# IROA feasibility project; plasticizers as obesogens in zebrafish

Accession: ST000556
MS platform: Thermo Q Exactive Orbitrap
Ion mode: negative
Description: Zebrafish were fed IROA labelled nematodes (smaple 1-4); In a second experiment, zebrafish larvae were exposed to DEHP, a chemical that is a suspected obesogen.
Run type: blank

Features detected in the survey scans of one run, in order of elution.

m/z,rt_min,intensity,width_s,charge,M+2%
243.160,11.52,3.4e4,2,1,-
294.985,11.52,7.8e3,6,-,-
211.135,11.53,5.4e3,3,-,-
572.851,11.54,4.5e3,7,-,-
368.889,11.55,6.5e3,22,-,-
221.118,11.56,6.0e3,2,-,-
91.030,11.56,5.3e3,5,-,-
240.928,11.56,5.2e3,2,-,-
87.008,11.56,9.9e3,7,-,-
331.249,11.56,7.4e3,2,-,-
556.883,11.57,4.7e3,3,-,-
240.911,11.59,5.0e3,1,-,-
172.868,11.61,4.8e3,3,-,-
262.976,11.62,4.5e3,3,-,-
251.092,11.64,1.3e4,2,-,-
465.208,11.65,8.8e3,3,-,-
92.007,11.66,2.5e4,25,-,-
365.210,11.66,7.0e3,2,-,-
237.113,11.66,6.4e3,3,-,-
253.145,11.67,8.0e3,2,-,-
397.221,11.67,3.1e4,4,1,-
100.004,11.68,5.6e3,7,-,-
113.017,11.68,4.6e3,34,-,-
126.881,11.68,5.9e3,1,-,-
91.030,11.68,5.5e3,4,-,-
387.192,11.68,4.7e3,2,-,-
223.134,11.69,8.8e3,2,-,-
112.989,11.71,1.1e4,3,-,-
326.903,11.72,7.5e3,9,-,-
144.943,11.74,6.1e3,1,-,-
112.999,11.75,1.9e4,8,-,-
331.248,11.75,6.9e3,2,-,-
192.928,11.76,4.7e3,3,-,-
91.029,11.77,5.1e3,2,-,-
136.909,11.78,6.2e3,2,-,-
311.185,11.78,2.2e4,3,1,-
193.087,11.79,1.9e4,3,-,-
500.277,11.79,1.3e4,5,-,-
87.008,11.81,1.0e4,35,-,-
253.181,11.81,6.5e3,2,-,-
